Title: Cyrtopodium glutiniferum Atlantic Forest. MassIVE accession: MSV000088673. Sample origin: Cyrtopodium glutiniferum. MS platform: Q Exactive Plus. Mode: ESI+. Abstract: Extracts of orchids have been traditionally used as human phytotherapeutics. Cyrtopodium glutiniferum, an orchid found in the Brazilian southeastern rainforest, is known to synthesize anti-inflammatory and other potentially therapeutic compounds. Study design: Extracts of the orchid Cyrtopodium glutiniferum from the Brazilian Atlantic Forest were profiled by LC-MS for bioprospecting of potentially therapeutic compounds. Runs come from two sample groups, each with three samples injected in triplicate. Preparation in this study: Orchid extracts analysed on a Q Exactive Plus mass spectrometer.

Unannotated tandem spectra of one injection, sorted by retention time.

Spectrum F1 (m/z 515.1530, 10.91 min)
53.9261 34
64.9697 39
70.0657 84
84.0817 58
86.0973 57
107.0494 99
121.0650 46
122.1437 45
127.0394 100
131.0853 42
137.0603 81
245.0642 43
471.2229 48

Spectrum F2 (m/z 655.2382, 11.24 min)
98.9918 3
107.0499 46
137.0602 59
161.0608 4
175.0373 38
189.0527 34
205.0484 29
232.0701 5
237.8516 3
449.7480 4
458.1570 4
496.8413 4
528.1041 4
655.2343 100

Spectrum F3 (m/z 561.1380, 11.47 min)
122.0366 1
137.0602 27
138.0637 2
175.0161 4
263.0326 8
264.0370 1
425.0851 4
426.0923 1
561.1387 100

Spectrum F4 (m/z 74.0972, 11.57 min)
56.0505 20
57.0344 4
57.0537 1
58.0296 2
74.0973 100

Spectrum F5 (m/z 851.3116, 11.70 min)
205.0477 61
206.0509 6
218.0557 11
232.0713 11
249.0744 4
415.1374 14
416.1408 3
429.1533 18
430.1573 4
441.1535 33
442.1571 8
655.2393 5
656.2389 3
851.3118 100

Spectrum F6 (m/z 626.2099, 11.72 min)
85.0288 4
107.0497 50
127.0388 4
137.0603 9
205.0477 100
206.0555 4
219.0630 8
279.0722 4

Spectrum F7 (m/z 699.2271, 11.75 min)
86.0971 4
91.0024 3
107.0495 6
137.0594 5
153.0547 9
204.0656 4
205.0478 100
206.0515 8
325.1085 5
326.6640 4
385.1859 5
501.5512 5
613.9075 4
699.2244 81

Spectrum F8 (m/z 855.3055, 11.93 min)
167.0712 3
205.0479 45
206.0546 8
218.0561 9
219.0625 5
232.0725 10
415.1379 16
416.1419 5
429.1529 20
445.1487 32
446.1550 3
641.2222 2
655.2413 3
855.3073 100

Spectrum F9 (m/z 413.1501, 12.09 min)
107.0498 48
108.0530 4
146.0605 4
261.1031 55
262.1065 13
307.1086 100
308.1118 26
413.1512 36

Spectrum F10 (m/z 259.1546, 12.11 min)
57.0345 20
67.0551 31
69.0707 51
81.0706 52
93.0706 38
95.0864 39
97.0655 25
97.1019 31
106.0506 44
109.1019 19
121.1017 61
139.1122 72
203.1284 84
259.1514 100

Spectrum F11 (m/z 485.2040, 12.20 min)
243.0885 100
244.0949 34
245.1003 4
257.1038 6
378.1546 77
379.1603 36
380.1646 4

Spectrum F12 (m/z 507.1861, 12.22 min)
72.0815 4
88.0764 4
107.0502 13
137.0598 3
265.0707 38
266.0738 3
280.0946 13
400.1364 100
401.1407 23

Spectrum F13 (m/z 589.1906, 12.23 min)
107.0499 14
109.8623 6
120.9062 6
130.0872 8
137.0601 11
185.0422 10
347.0960 22
348.0381 6
427.1380 8
560.7579 8
589.1882 100

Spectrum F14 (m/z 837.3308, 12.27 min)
107.0500 10
137.0602 3
159.0428 12
191.0739 3
205.0477 54
206.0516 3
322.6872 2
360.6827 2
397.1654 13
445.1505 3
459.1669 3
533.2953 2
543.9949 2
837.3328 100

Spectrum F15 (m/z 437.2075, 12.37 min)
107.0498 43
108.0532 2
128.0323 2
178.0868 4
180.0660 4
257.1296 4
271.1447 8
331.1659 39
332.1696 9
333.2050 12
351.2163 4
376.2472 7
420.2378 10
437.2101 100

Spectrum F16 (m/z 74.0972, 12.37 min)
56.0504 20
57.0345 4
57.0537 1
58.0297 2
74.0973 100

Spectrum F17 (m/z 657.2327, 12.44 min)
83.9813 2
86.0971 3
137.0603 17
138.0636 4
236.2063 2
244.9710 2
294.3344 2
338.0293 2
657.2328 100

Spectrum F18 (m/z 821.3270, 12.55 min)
107.0499 42
121.0291 27
137.0602 100
151.0397 46
204.0663 6
205.0472 5
243.1141 26
265.0713 4
283.0811 6
285.1227 22
303.1338 17
313.0929 15
313.7057 4
675.0147 4

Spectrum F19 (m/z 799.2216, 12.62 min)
107.0498 14
108.0533 1
219.0182 1
237.0295 1
263.0318 3
513.1155 1
531.1270 8
532.1280 2
693.1854 1
799.2231 100

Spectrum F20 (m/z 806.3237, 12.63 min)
107.0498 100
108.0531 8
159.0421 64
175.0371 14
189.0528 32
213.0914 4
356.1241 6
414.1662 13
427.1742 41
441.1898 9
458.1924 10
595.2170 10
610.2397 7
806.3225 23

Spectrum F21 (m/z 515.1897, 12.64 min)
84.0811 2
86.0969 2
107.0498 42
108.0529 5
137.0599 2
181.0494 2
185.0418 2
247.0580 11
409.1057 1
440.1450 10
441.1462 1
515.1866 100

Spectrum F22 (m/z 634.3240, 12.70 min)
137.0602 50
167.0708 100
168.0739 10
189.0911 11
201.0911 9
219.1017 13
291.1013 11
341.1389 29
355.1562 11
359.1499 60
360.1536 13
373.1662 22
391.1751 31
392.1799 8

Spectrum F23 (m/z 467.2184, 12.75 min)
70.0659 3
137.0602 100
138.0639 8
152.0712 4
211.1239 4
257.1284 3
271.1450 5
331.1660 29
332.1691 7
349.2015 4
369.2263 4
406.2575 8
450.2498 4
467.2202 87

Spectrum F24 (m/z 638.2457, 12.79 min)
107.0498 100
108.0533 7
189.0528 47
369.1202 5
427.1372 16
441.1007 8
442.1018 4
442.1619 26
638.2454 36

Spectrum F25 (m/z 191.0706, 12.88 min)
58.0661 20
93.0706 17
95.0864 18
103.0550 61
105.0706 59
107.0862 17
118.0420 22
121.1017 26
131.0498 65
133.0654 100
135.1173 24
148.0525 41
163.0759 80
191.0694 93

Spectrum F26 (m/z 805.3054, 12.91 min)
159.0422 28
167.0710 3
175.0370 34
176.0409 3
177.0554 3
205.0477 14
226.0281 2
353.4052 2
364.9423 3
397.1656 7
398.1660 3
399.1462 2
412.1518 2
805.3052 100

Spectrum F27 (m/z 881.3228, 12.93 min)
137.0603 14
138.0637 3
205.0479 47
206.0524 3
218.0560 15
232.0716 16
245.0794 3
415.1388 20
416.1418 3
429.1540 21
471.1644 21
641.2218 7
655.2394 9
881.3219 100

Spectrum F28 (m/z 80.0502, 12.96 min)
51.0237 2
53.0031 4
53.0396 40
54.0348 5
80.0503 100

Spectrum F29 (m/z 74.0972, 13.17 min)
56.0504 18
57.0344 4
57.0456 1
58.0297 1
74.0973 100

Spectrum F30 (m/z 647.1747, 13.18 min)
66.0951 2
137.0602 21
163.0763 2
167.0712 24
181.0502 5
183.0826 2
209.0801 3
360.9521 2
361.1678 4
404.1462 4
647.1725 100

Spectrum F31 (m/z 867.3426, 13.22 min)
189.0529 76
190.0572 10
205.0474 12
416.1454 4
444.1796 5
457.1849 33
458.1871 10
471.2052 2
867.3448 100

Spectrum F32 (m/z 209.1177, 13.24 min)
91.0550 47
93.0706 39
107.0861 37
109.0654 100
121.0654 72
145.1016 35
149.0602 65
149.0965 65
151.1122 55
163.1121 58
177.0550 39
191.1068 97
191.1433 48
209.1159 61

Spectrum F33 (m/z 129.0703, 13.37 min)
67.0552 3
83.0500 4
84.0816 100
88.0765 4
95.0499 5
129.0705 86

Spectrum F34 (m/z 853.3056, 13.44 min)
107.0501 4
177.0550 11
205.0849 4
207.8440 3
247.0581 12
248.0642 3
265.1079 4
400.0392 3
448.0656 2
719.3090 4
793.0356 3
853.3046 100

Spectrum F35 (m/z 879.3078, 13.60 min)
101.0240 3
107.0498 100
108.0531 22
205.0478 5
369.1190 4
370.1228 3
471.1647 3
879.3068 12

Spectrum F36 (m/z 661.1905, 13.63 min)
107.0498 8
108.0533 2
137.0602 25
138.0636 3
175.0160 1
263.0329 2
301.0709 1
525.1411 2
661.1913 100

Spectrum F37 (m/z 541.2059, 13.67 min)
303.0695 11
304.0728 1
361.2356 1
379.2433 1
497.2148 2
541.2023 100

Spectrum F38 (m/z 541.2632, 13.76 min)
137.0600 5
138.0633 1
151.0754 2
203.0541 2
275.1302 1
285.0601 2
303.0699 46
304.0722 5
361.2361 2
477.8470 1
523.2518 12
524.2583 2
541.2588 100

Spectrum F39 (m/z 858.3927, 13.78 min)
131.0495 17
163.0756 19
167.0707 8
181.0502 21
191.0707 100
192.0752 8
221.0810 9
249.1133 20
417.1553 8
419.1723 17
567.2234 32
568.2271 8
615.2462 39
616.2429 14

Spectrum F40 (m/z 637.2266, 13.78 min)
59.9284 3
72.8825 4
107.0497 10
137.0600 8
167.0707 10
189.0523 46
197.7910 4
206.8119 4
255.1032 5
423.6775 4
431.0253 4
441.2514 5
505.2951 5
637.2222 100

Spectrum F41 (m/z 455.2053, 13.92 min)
60.0867 3
77.0621 3
84.0815 7
86.0609 3
107.0499 3
119.1144 4
123.1169 3
187.1918 3
194.0045 3
265.2637 4
393.2809 7
455.2079 100

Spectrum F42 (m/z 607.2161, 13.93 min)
107.0497 8
147.8431 3
189.0527 34
205.0472 20
293.2131 4
410.1350 7
422.8720 4
607.2135 100

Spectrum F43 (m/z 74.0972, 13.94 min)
56.0504 16
57.0344 4
57.0538 1
58.0297 2
74.0973 100

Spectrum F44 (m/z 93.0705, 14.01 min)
53.0396 35
66.0472 3
67.0551 4
77.0393 3
81.0344 4
91.0550 100
93.0707 85

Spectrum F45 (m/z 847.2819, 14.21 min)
107.0495 22
134.9968 12
146.9967 12
205.0474 28
219.0183 21
237.0288 48
317.0705 54
335.0800 19
437.1210 13
443.1099 54
444.1147 13
461.1150 29
685.1902 19
847.2756 100

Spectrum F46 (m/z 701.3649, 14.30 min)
50.9540 3
107.0501 4
137.0601 13
195.0747 15
296.1374 14
324.1322 5
341.1234 6
342.1443 32
355.1227 4
409.2224 25
455.2307 22
602.2945 43
603.2979 11
701.3648 100

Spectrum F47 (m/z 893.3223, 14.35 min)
189.0526 6
205.0479 83
206.0513 7
350.3260 5
455.1693 23
893.3229 100

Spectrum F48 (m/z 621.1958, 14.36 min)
85.0657 4
107.0499 100
108.0533 5
137.0601 15
175.0752 3
247.0582 39
291.0828 4
418.0521 4
515.1555 3
621.1930 80

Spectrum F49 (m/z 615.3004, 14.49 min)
107.0499 28
213.0920 2
247.0584 2
303.0704 3
353.2305 6
354.2351 1
363.1073 4
364.1082 2
409.1130 3
497.2742 2
515.2843 5
516.2874 2
615.3002 100

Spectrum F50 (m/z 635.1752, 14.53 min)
68.0104 5
78.0662 6
107.0501 47
121.0291 72
137.0598 8
139.0388 11
189.0547 8
193.9297 5
247.0583 54
411.2723 11
427.2677 9
473.2713 37
544.1285 7
635.1718 100

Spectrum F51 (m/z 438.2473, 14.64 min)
128.0326 3
217.1592 1
235.1698 11
280.1505 1
333.2045 17
334.2082 4
351.2161 5
367.2094 1
376.2477 9
377.2468 2
402.2231 1
420.2364 12
421.2349 3
438.2421 100

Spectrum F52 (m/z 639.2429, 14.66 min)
107.0499 8
119.9344 5
137.0602 100
147.8521 4
228.0706 4
441.3917 5
459.2660 4
639.2364 58

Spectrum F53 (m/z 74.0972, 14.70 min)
56.0504 15
57.0344 3
57.0455 1
58.0296 2
74.0972 100

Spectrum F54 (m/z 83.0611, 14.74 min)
53.0032 1
55.0188 1
55.0552 10
56.0504 17
83.0611 100

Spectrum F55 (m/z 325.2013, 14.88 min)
81.0344 11
81.0706 16
95.0499 12
95.0863 28
109.0654 100
113.0602 11
123.0810 27
141.0914 47
169.0862 13
271.1702 11
289.1807 45
290.1844 11
307.1917 31
325.2001 76

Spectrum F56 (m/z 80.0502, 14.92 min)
53.0031 3
53.0395 43
54.0347 5
80.0503 100

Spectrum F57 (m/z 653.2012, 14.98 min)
137.0603 8
153.0528 19
159.0417 31
189.0531 65
192.1539 5
243.9155 4
272.9264 5
456.1742 7
653.1957 100

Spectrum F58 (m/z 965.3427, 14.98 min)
205.0480 49
232.0714 5
293.0997 19
307.1172 14
351.2154 17
440.1495 3
637.2277 3
641.9695 2
719.2509 3
725.2479 4
737.4943 2
739.2536 4
740.2701 4
965.3431 100

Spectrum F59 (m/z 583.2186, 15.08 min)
137.0602 99
145.0652 19
151.0396 18
161.0603 17
167.0708 100
173.0603 16
181.0504 19
205.0866 22
207.0656 16
235.0974 26
329.1032 21
459.1669 27
565.2083 26
583.2166 66

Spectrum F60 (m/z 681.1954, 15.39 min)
62.0665 4
91.8841 4
137.0604 7
254.8265 4
263.0658 5
332.0857 4
401.4164 4
433.4444 4
468.8830 4
496.2460 4
518.3601 5
579.4834 5
599.8081 5
681.1960 100

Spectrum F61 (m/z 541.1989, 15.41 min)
171.0566 3
283.1091 3
301.1202 100
302.1232 13
541.1975 33

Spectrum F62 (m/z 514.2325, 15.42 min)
57.9863 1
89.0387 1
149.8508 1
250.2957 1
353.2265 3
496.2142 6
514.2263 100

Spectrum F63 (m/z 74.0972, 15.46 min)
56.0504 16
57.0345 3
58.0296 1
74.0973 100

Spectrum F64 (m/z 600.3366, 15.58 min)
67.8818 2
82.0210 2
85.0294 3
105.0711 2
114.0726 3
114.9800 2
285.1583 2
481.2771 10
499.2911 9
538.3369 26
539.3347 9
582.3285 3
594.8115 2
600.3384 100

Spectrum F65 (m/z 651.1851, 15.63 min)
107.0496 100
124.9438 23
159.0422 48
159.0679 21
440.9628 25
506.3189 24

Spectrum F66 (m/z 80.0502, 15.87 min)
51.0238 3
53.0031 3
53.0395 42
54.0348 9
80.0503 100

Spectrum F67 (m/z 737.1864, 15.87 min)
94.8970 4
137.0603 17
177.0550 14
185.9498 4
402.0195 4
437.0125 4
737.1849 100

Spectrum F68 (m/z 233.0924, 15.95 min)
73.0291 16
81.0343 30
108.0449 11
119.0609 13
126.0555 16
160.0759 13
173.0720 19
187.0875 24
188.0712 27
188.0910 13
215.0821 59
216.0659 19
216.0850 13
233.0950 100

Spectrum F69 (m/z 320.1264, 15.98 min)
67.0551 2
81.0706 5
85.0653 3
91.0549 2
93.0707 2
95.0496 3
95.0865 2
109.1010 3
121.1016 2
177.0544 3
212.7701 2
302.1764 5
303.1606 4
320.1260 100

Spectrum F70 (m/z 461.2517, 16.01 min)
97.0655 1
102.0559 1
199.9570 1
237.1849 1
281.7433 1
325.1078 2
365.2253 1
389.3778 1
432.2315 1
461.2524 100

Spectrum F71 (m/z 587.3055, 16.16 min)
181.0500 11
182.0541 1
277.0902 3
495.2584 2
587.3055 100

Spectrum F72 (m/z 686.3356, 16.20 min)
107.0495 6
213.9337 3
355.1371 4
362.2681 5
424.2656 4
440.9379 4
480.0352 4
496.0078 4
581.2977 12
599.3066 4
624.3351 8
625.3360 6
668.3251 5
686.3373 100

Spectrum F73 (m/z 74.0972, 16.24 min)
56.0504 14
57.0344 3
57.0537 1
58.0296 1
74.0973 100

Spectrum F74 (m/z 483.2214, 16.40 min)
97.0658 16
107.0864 13
241.0865 32
258.0554 13
329.1209 22
397.4623 15
483.2168 100

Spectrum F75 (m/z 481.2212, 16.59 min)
50.0684 2
78.0207 2
95.9374 2
97.0651 2
111.0805 2
481.2236 100

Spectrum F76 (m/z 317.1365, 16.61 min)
59.0605 5
69.0339 6
73.9790 6
81.0708 11
108.9253 6
123.8629 6
152.8588 7
168.1100 6
169.1204 12
243.1403 7
263.2122 6
299.2003 7
317.1396 100

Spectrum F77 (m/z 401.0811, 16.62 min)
60.0452 3
106.0505 7
240.0786 31
241.0821 6
258.0597 4
271.0431 94
272.0462 21
286.0539 11
298.0529 4
313.0412 10
344.0599 32
345.0624 9
355.0768 5
401.0815 100

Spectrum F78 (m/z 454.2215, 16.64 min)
142.0479 12
335.2200 40
336.2237 3
353.2314 29
354.2368 3
392.2787 100
393.2827 16
410.2518 5
413.2660 15
436.2685 21
454.2208 71

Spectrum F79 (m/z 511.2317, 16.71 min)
51.5525 63
61.6477 87
64.4340 69
67.6819 67
71.4268 72
94.5054 72
205.2111 100
440.4812 87

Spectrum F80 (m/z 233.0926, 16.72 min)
73.0291 16
81.0344 31
119.0610 14
126.0554 17
138.0551 17
160.0764 15
173.0715 19
187.0877 20
188.0711 19
188.0916 17
215.0824 63
216.0659 22
216.0855 15
233.0954 100

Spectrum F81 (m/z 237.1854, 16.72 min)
67.0550 43
69.0706 42
79.0548 28
81.0344 48
81.0706 85
93.0705 39
95.0863 100
107.0860 44
109.1018 70
121.1016 42
123.1172 34
219.1132 30
220.0978 39
237.1844 78

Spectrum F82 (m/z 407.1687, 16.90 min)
55.0552 2
65.0089 1
67.0551 2
79.0553 2
115.8517 2
130.0504 2
139.1765 2
166.0871 3
243.9885 2
389.2504 2
407.1682 100

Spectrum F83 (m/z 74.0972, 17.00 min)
56.0504 15
57.0344 3
57.0537 1
58.0296 1
74.0973 100

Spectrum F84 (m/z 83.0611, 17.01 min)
50.9963 1
55.0551 11
55.9310 1
56.0504 19
83.0612 100

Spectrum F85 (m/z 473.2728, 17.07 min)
59.9491 2
73.9011 2
122.9217 2
127.0834 3
136.9182 3
203.0539 6
311.2209 24
312.2221 3
430.2162 4
451.4843 3
453.7170 3
473.2738 100

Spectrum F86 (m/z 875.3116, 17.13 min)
102.0740 2
175.0371 57
176.0423 3
243.8160 2
375.8586 2
440.1454 2
541.1066 2
601.4109 2
630.3895 2
715.4682 2
765.7680 2
875.3112 100

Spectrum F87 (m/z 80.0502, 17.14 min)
51.0238 3
53.0031 3
53.0396 42
54.0348 7
80.0503 100

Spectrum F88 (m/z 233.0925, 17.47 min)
73.0290 15
81.0342 30
108.0447 13
119.0608 14
126.0553 16
138.0552 15
160.0757 11
173.0717 12
187.0874 20
188.0714 16
215.0825 57
215.1795 13
216.0658 22
233.0951 100

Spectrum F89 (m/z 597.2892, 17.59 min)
69.0342 10
70.0375 2
103.9999 2
137.0598 2
158.8103 2
189.0527 3
190.0605 3
203.0689 3
216.0762 3
233.0784 2
301.0524 2
413.1555 10
498.2685 3
597.2980 100

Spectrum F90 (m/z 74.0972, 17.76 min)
56.0504 14
57.0345 3
57.0537 1
58.0296 2
74.0973 100

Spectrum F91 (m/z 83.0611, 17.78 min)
55.0551 9
56.0504 18
74.9318 1
83.0612 100
